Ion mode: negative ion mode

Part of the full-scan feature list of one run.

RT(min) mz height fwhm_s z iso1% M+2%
7.60 302.789 1.9e1 9 - - -
7.70 306.786 1.7e1 9 - - -
7.72 144.901 2.3e1 24 - - -
7.74 145.900 1.5e1 33 - - -
7.75 246.941 1.5e1 10 - - -
7.77 102.949 1.6e1 17 - - -
7.82 143.900 3.2e1 63 - - -
7.84 161.894 3.7e1 8 - - -
7.89 115.922 3.1e1 52 - - -
7.91 190.890 1.9e1 9 - - -
7.94 142.898 1.6e1 26 - - -
7.96 137.009 1.9e1 42 - - -
8.08 146.901 4.0e1 72 - - -
8.08 158.894 3.5e1 27 - - -
8.11 144.896 2.4e1 10 - - -
8.13 270.866 1.7e1 7 - - -
8.18 190.891 1.8e1 15 - - -
8.26 140.903 2.1e1 20 - - -
8.26 250.942 1.9e1 8 - - -
8.33 140.900 2.4e1 36 - - -
8.40 148.904 1.8e1 16 - - -
8.42 161.896 4.2e1 37 - - -
8.43 250.944 1.7e1 8 - - -
8.45 246.939 1.6e1 10 - - -
8.48 143.902 2.0e1 5 - - -
8.52 144.899 2.7e1 52 - - -
8.54 158.894 2.9e1 6 - - -
8.62 158.898 3.0e1 12 - - -
8.62 142.898 1.7e1 12 - - -
8.67 143.898 1.9e1 12 - - -
8.71 143.903 2.1e1 11 - - -
8.77 117.930 1.6e1 24 - - -
8.83 140.900 1.8e1 13 - - -
8.86 158.895 3.4e1 63 - - -
8.88 148.902 1.6e1 8 - - -
8.89 156.896 4.5e1 54 - - -
8.94 102.943 1.8e1 8 - - -
8.94 148.905 1.6e1 10 - - -
8.96 162.895 7.7e1 137 - - -
9.01 160.895 5.7e1 86 - - -
9.01 115.922 4.9e1 82 - - -
9.05 530.091 9.2e1 8 - - -
9.05 635.012 5.3e1 7 - - -
9.05 144.897 2.0e1 13 - - -
9.06 531.079 4.4e1 11 - - -
9.06 637.028 3.5e1 10 - - -
9.06 140.901 2.4e1 61 - - -
9.06 784.941 2.1e1 4 - - -
9.06 142.900 1.7e1 10 - - -
9.08 526.104 2.1e1 12 - - -
9.10 164.899 3.7e1 16 - - -
9.20 159.895 5.3e1 73 - - -
9.22 236.106 3.5e1 10 - - -
9.22 143.900 2.5e1 8 - - -
9.22 368.984 1.5e1 10 - - -
9.30 148.903 1.7e1 15 - - -
9.34 161.895 3.4e1 54 - - -
9.37 164.895 3.3e1 7 - - -
9.42 143.900 2.2e1 22 - - -
9.49 144.900 2.4e1 39 - - -
9.49 117.929 1.6e1 12 - - -
9.54 146.900 3.2e1 34 - - -
9.57 368.982 5.5e1 14 - - -
9.71 117.925 1.5e1 4 - - -
9.73 137.011 1.6e1 15 - - -
9.93 174.865 1.6e1 23 - - -
9.95 156.897 4.2e1 77 - - -
9.96 146.899 2.5e1 12 - - -
9.96 148.903 1.6e1 30 - - -
10.03 158.894 3.0e1 49 - - -
10.05 143.900 1.7e1 21 - - -
10.05 342.859 1.6e1 10 - - -
10.07 161.897 2.9e1 23 - - -
10.12 164.898 3.2e1 61 - - -
10.12 102.949 1.5e1 4 - - -
10.13 100.935 2.8e1 24 - - -
10.22 144.897 2.5e1 33 - - -
10.22 143.900 1.9e1 5 - - -
10.34 146.898 2.8e1 7 - - -
10.39 144.897 1.8e1 13 - - -
10.42 249.157 1.6e1 13 - - -
10.56 164.899 2.1e1 11 - - -
10.59 161.897 4.3e1 30 - - -
10.64 146.900 2.5e1 23 - - -
10.66 143.899 1.7e1 26 - - -
10.70 137.011 1.9e1 80 - - -
10.71 418.981 3.5e1 12 - - -
10.78 164.895 3.4e1 34 - - -
10.78 142.898 1.5e1 35 - - -
10.83 174.868 1.7e1 19 - - -
10.88 144.897 1.6e1 8 - - -
10.92 156.896 3.8e1 27 - - -
11.04 117.930 1.5e1 28 - - -
11.05 164.898 2.3e1 19 - - -
11.07 144.897 1.8e1 7 - - -
11.10 159.895 3.6e1 97 - - -
11.12 174.865 1.5e1 13 - - -
11.14 161.895 2.5e1 29 - - -
11.24 146.900 2.2e1 22 - - -
11.29 160.897 3.3e1 8 - - -
11.34 117.929 1.9e1 19 - - -
11.36 144.900 2.0e1 15 - - -
11.39 156.898 2.6e1 24 - - -
11.41 344.867 1.8e1 14 - - -
11.43 449.274 2.5e1 20 - - -
11.46 161.895 2.4e1 10 - - -
11.46 146.898 2.0e1 13 - - -
11.53 143.897 1.6e1 13 - - -
11.55 158.895 1.7e1 31 - - -
11.56 144.900 1.5e1 29 - - -
11.60 146.902 2.5e1 6 - - -
11.60 174.867 1.5e1 16 - - -
11.61 144.924 1.9e1 11 - - -
11.63 340.864 1.9e1 11 - - -
11.75 158.898 1.9e1 20 - - -
11.77 265.150 6.6e1 11 - - -
11.85 137.010 1.7e1 11 - - -
11.89 117.929 2.4e1 47 - - -
11.89 146.900 1.9e1 14 - - -
11.94 161.899 1.5e1 7 - - -
11.97 100.935 3.3e1 66 - - -
11.97 340.875 1.6e1 7 - - -
12.07 146.897 1.5e1 22 - - -
12.21 161.895 2.0e1 28 - - -
12.21 158.894 2.0e1 10 - - -
12.24 117.932 1.8e1 19 - - -
12.24 112.987 1.8e1 36 - - -
12.31 102.938 1.5e1 6 - - -
12.34 100.933 2.9e1 30 - - -
12.34 137.011 1.7e1 15 - - -
12.40 162.896 4.2e1 19 - - -
12.40 159.897 1.9e1 4 - - -
12.41 144.925 2.2e1 10 - - -
12.41 174.866 1.6e1 17 - - -
12.46 160.895 2.9e1 61 - - -
12.50 162.895 3.8e1 45 - - -
12.51 159.894 2.2e1 36 - - -
12.58 485.290 1.0e2 28 - - -
12.65 174.865 1.9e1 20 - - -
12.65 146.899 1.9e1 9 - - -
12.67 486.290 3.5e1 27 - - -
12.70 112.987 2.2e1 10 - - -
12.80 161.896 1.8e1 27 - - -
12.91 144.924 1.7e1 11 - - -
12.92 311.171 2.3e1 7 - - -
12.99 160.893 2.5e1 6 - - -
13.13 160.896 1.9e1 5 - - -
13.21 518.964 2.8e1 14 - - -
13.21 156.893 1.8e1 14 - - -
13.26 159.896 1.9e1 10 - - -
13.28 117.930 2.2e1 60 - - -
13.31 112.989 1.7e1 6 - - -
13.36 309.177 4.1e1 11 - - -
13.40 485.289 2.8e1 6 - - -
13.42 156.897 1.5e1 21 - - -
13.45 137.011 1.5e1 9 - - -
13.50 117.931 1.6e1 6 - - -
13.57 160.894 2.5e1 39 - - -
13.67 117.927 2.0e1 6 - - -
13.70 485.289 2.1e1 12 - - -
13.84 144.925 3.2e1 15 - - -
13.84 159.893 2.0e1 36 - - -
13.89 162.896 3.3e1 20 - - -
13.89 102.936 1.6e1 15 - - -
13.93 160.893 2.1e1 12 - - -
13.93 485.291 1.6e1 7 - - -
13.96 925.251 1.6e1 5 - - -
13.98 117.930 2.3e1 17 - - -
13.98 162.892 2.2e1 34 - - -
14.08 713.188 2.1e1 20 - - -
14.22 159.895 2.3e1 8 - - -
14.23 925.235 2.9e1 19 - - -
14.23 159.898 1.6e1 14 - - -
14.37 485.282 2.4e1 11 - - -
14.39 162.895 2.8e1 48 - - -
14.40 117.928 2.6e1 33 - - -
14.45 112.989 2.9e1 9 - - -
14.45 144.925 2.8e1 39 - - -
14.52 655.428 5.5e1 6 - - -
14.54 485.287 2.6e1 24 - - -
14.57 925.236 2.7e1 9 - - -
14.62 714.185 1.7e1 6 - - -
14.66 112.985 2.6e1 14 - - -
14.69 925.228 3.7e1 17 1 68 -
14.78 159.893 1.8e1 9 - - -
14.88 174.865 1.5e1 11 - - -
14.90 926.231 3.1e1 8 - - -
14.95 353.206 2.7e1 23 - - -
14.95 134.895 2.0e1 7 - - -
14.98 713.199 4.2e1 6 - - -
14.98 714.186 2.8e1 11 - - -
15.03 154.949 2.0e1 13 - - -
15.07 160.896 1.7e1 22 - - -
15.10 182.988 1.6e1 9 - - -
15.12 182.993 1.8e1 10 - - -
15.15 162.895 2.9e1 30 - - -
15.15 159.894 2.1e1 24 - - -
15.17 118.929 1.6e1 24 - - -
15.22 159.897 2.2e1 8 - - -
15.22 158.900 1.7e1 10 - - -
15.24 714.193 3.5e1 15 - - -
15.24 927.239 2.2e1 17 - - -
15.25 134.895 1.6e1 8 - - -
15.27 164.899 1.5e1 33 - - -
15.29 457.321 4.7e1 5 - - -
15.29 485.289 2.6e1 19 - - -
15.29 156.897 1.7e1 21 - - -
15.29 789.213 1.6e1 8 - - -
15.32 325.184 2.2e1 11 - - -
15.32 216.855 1.7e1 18 - - -
15.35 714.203 3.3e1 7 - - -
15.39 1002.286 1.5e1 9 - - -
15.41 116.927 2.4e2 150 - - -
15.42 182.988 1.7e1 6 - - -
15.44 713.186 6.6e1 22 - - -
15.44 790.210 1.7e1 11 - - -
15.44 159.896 1.7e1 23 - - -
15.44 811.186 1.6e1 9 - - -
15.46 926.251 5.9e1 15 1 55 -
15.46 485.283 2.9e1 11 - - -
15.52 325.191 3.0e1 10 - - -
15.52 114.936 2.4e1 35 - - -
15.54 146.904 1.7e1 8 - - -
15.56 926.243 6.8e1 58 - - -
15.56 789.226 2.3e1 10 - - -
15.56 156.900 1.9e1 17 - - -
15.63 160.899 1.8e1 13 - - -
15.64 925.239 1.2e2 61 1 59 -
15.64 713.188 6.4e1 8 - - -
15.64 325.187 2.4e1 6 - - -
15.64 182.990 2.0e1 9 - - -
15.68 118.929 1.6e1 15 - - -
15.69 714.192 3.8e1 8 1 61 -
15.69 156.897 1.6e1 7 - - -
15.75 355.160 3.9e1 5 - - -
15.75 114.934 2.1e1 12 - - -
15.76 200.863 2.4e1 9 - - -
15.76 789.217 2.0e1 11 - - -
15.78 1001.270 2.2e1 16 - - -
15.80 325.192 2.8e1 9 - - -
15.81 713.190 5.7e1 29 - - -
15.81 160.900 1.6e1 9 - - -
15.85 637.153 3.0e1 30 - - -
15.86 171.103 1.8e1 4 - - -
15.86 144.924 1.7e1 20 - - -
15.88 485.299 3.1e1 10 - - -
15.92 182.988 2.6e1 14 - - -
15.97 325.186 2.5e1 26 - - -
15.98 789.221 1.8e1 8 - - -
15.98 1001.289 1.5e1 6 - - -
16.02 927.247 2.0e1 10 - - -
16.10 926.253 5.0e1 6 - - -
16.10 485.299 2.1e1 6 - - -
16.10 134.896 2.0e1 12 - - -
16.10 118.928 1.6e1 15 - - -
16.14 637.150 2.1e1 13 - - -
16.26 116.187 2.1e1 15 - - -
16.27 100.934 1.8e2 109 - - -
16.29 713.191 3.0e1 24 - - -
16.31 425.372 1.7e1 11 - - -
16.34 926.243 3.5e1 17 - - -
16.37 714.196 1.5e1 9 - - -
16.37 216.853 1.5e1 9 - - -
16.39 234.822 1.9e1 17 - - -
16.41 114.935 1.5e1 18 - - -
16.46 117.925 5.4e1 73 - - -
16.46 134.896 2.0e1 20 - - -
16.48 199.852 2.8e1 9 - - -
16.48 714.182 1.7e1 10 - - -
16.49 101.934 3.9e1 44 - - -
16.49 201.860 2.8e1 29 - - -
16.49 144.922 2.3e1 16 - - -
16.54 200.860 8.9e1 46 - - -
16.56 113.928 4.4e1 106 - - -
16.56 116.190 2.5e1 23 - - -
16.58 115.919 4.4e2 145 - - -
16.61 925.251 2.0e1 8 - - -
16.63 199.854 2.6e1 10 - - -
16.77 116.099 1.7e1 8 - - -
16.82 182.989 8.2e1 52 - - -
16.83 101.934 2.7e1 14 - - -
16.97 184.864 1.6e1 8 - - -
17.04 925.232 2.4e1 10 - - -
17.09 201.861 2.4e1 21 - - -
17.19 144.925 1.8e1 26 - - -
17.21 199.852 2.1e1 23 - - -
17.23 713.182 1.7e1 10 - - -
17.31 101.934 3.5e1 43 - - -
17.36 293.185 4.6e1 9 - - -
17.38 293.180 5.3e1 36 - - -
17.58 182.990 7.6e1 61 - - -
17.68 588.902 5.7e1 6 - - -
17.68 656.899 3.2e1 9 - - -
17.70 112.986 2.6e2 89 1 5 -
17.70 452.924 5.9e1 5 - - -
17.70 925.238 3.3e1 6 - - -
17.70 626.875 2.7e1 7 - - -
17.70 762.845 2.4e1 4 - - -
17.70 485.288 2.3e1 11 - - -
17.70 700.905 2.1e1 6 - - -
17.70 360.981 1.9e1 5 - - -
17.72 248.964 1.0e2 6 - - -
17.72 316.949 7.2e1 8 - - -
17.72 384.938 6.4e1 8 - - -
17.72 520.919 5.5e1 6 - - -
17.72 778.838 2.0e1 5 - - -
17.72 876.822 1.8e1 5 - - -
17.73 536.890 3.2e1 4 - - -
17.73 180.977 3.1e1 8 - - -
17.73 157.011 2.7e1 8 - - -
17.75 129.977 3.4e1 9 - - -
17.75 604.877 2.6e1 4 - - -
17.75 756.817 1.7e1 6 - - -
17.82 418.801 9.0e1 5 - - -
17.82 764.598 8.4e1 5 - - -
17.85 646.642 3.7e1 8 - - -
17.87 303.868 2.4e1 5 - - -
17.91 103.922 5.4e1 12 - - -
17.91 136.910 2.0e1 8 - - -
17.92 420.789 7.5e1 8 - - -
17.92 391.789 6.4e1 8 1 31 -
17.92 218.869 5.4e1 11 - - -
17.92 539.717 4.3e1 9 - - -
17.92 467.786 3.0e1 11 - - -
17.92 605.693 2.9e1 10 - - -
17.92 494.716 2.4e1 8 - - -
17.94 102.950 1.2e2 12 - - -
17.94 217.860 7.8e1 9 - - -
17.94 541.713 7.8e1 9 - - -
17.94 537.719 7.1e1 11 - - -
17.94 262.861 7.1e1 8 - - -
17.94 453.792 6.9e1 8 - - -
17.94 263.868 5.7e1 8 - - -
17.94 543.708 4.6e1 6 - - -
17.94 457.790 4.3e1 9 - - -
17.94 724.575 4.1e1 11 - - -
17.94 643.634 3.7e1 7 - - -
17.94 525.713 3.7e1 13 - - -
17.94 161.893 3.6e1 7 - - -
17.94 173.873 3.5e1 7 - - -
17.94 804.556 3.5e1 8 - - -
17.94 675.626 3.4e1 8 - - -
17.94 644.635 3.2e1 7 - - -
17.94 760.568 2.6e1 5 - - -
17.94 470.785 2.5e1 7 - - -
17.94 389.797 1.9e1 7 - - -
17.96 352.857 2.9e2 10 - - -
17.96 146.938 1.8e2 11 - - -
17.96 615.714 9.1e1 9 - - -
17.96 726.590 5.0e1 7 - - -
17.96 654.646 5.0e1 8 1 61 -
17.96 728.573 4.8e1 6 - - -
17.96 350.860 3.9e1 12 - - -
17.96 395.782 3.7e1 10 - - -
17.96 684.615 3.0e1 8 - - -
17.96 174.878 2.8e1 7 - - -
17.96 731.592 2.7e1 9 - - -
17.96 480.725 2.4e1 6 - - -
17.96 762.575 1.9e1 10 - - -
17.97 190.929 1.5e2 11 - - -
17.97 307.859 1.4e2 12 - - -
17.97 188.935 2.3e1 9 - - -
17.99 336.863 7.6e1 9 - - -
17.99 658.645 6.4e1 10 - - -
17.99 455.788 4.9e1 12 - - -
17.99 641.627 3.7e1 5 - - -
17.99 723.535 2.0e1 7 - - -
17.99 145.933 1.9e1 15 - - -
18.01 755.546 4.4e1 6 - - -
18.01 235.927 4.2e1 12 - - -
18.01 260.828 2.4e1 11 - - -
18.01 142.899 1.7e1 13 - - -
18.02 567.647 4.1e1 9 - - -
18.02 669.565 3.7e1 8 - - -
18.02 148.902 1.9e1 22 - - -
18.04 421.749 6.9e1 12 - - -
18.04 564.648 5.6e1 8 - - -
18.04 426.752 3.8e1 8 - - -
18.04 187.893 2.4e1 7 - - -
18.06 422.743 6.3e1 12 - - -
18.06 146.898 4.6e1 10 - - -
18.06 565.637 3.8e1 13 - - -
18.06 359.722 3.5e1 13 - - -
18.06 216.831 2.9e1 16 - - -
18.06 140.902 2.6e1 24 - - -
18.06 219.837 2.3e1 10 - - -
18.08 402.713 2.7e1 8 - - -
18.08 592.575 2.1e1 16 - - -
18.08 594.578 2.0e1 5 - - -
18.08 192.888 2.0e1 7 - - -
18.08 739.489 2.0e1 15 - - -
18.09 158.894 5.2e1 45 - - -
18.09 190.888 3.8e1 13 - - -
18.09 666.546 3.2e1 8 - - -
18.09 406.714 2.8e1 10 - - -
18.09 405.717 2.8e1 5 - - -
18.09 215.827 2.6e1 8 - - -
18.09 722.535 2.3e1 9 - - -
18.09 354.725 1.8e1 6 - - -
18.09 263.826 1.7e1 7 - - -
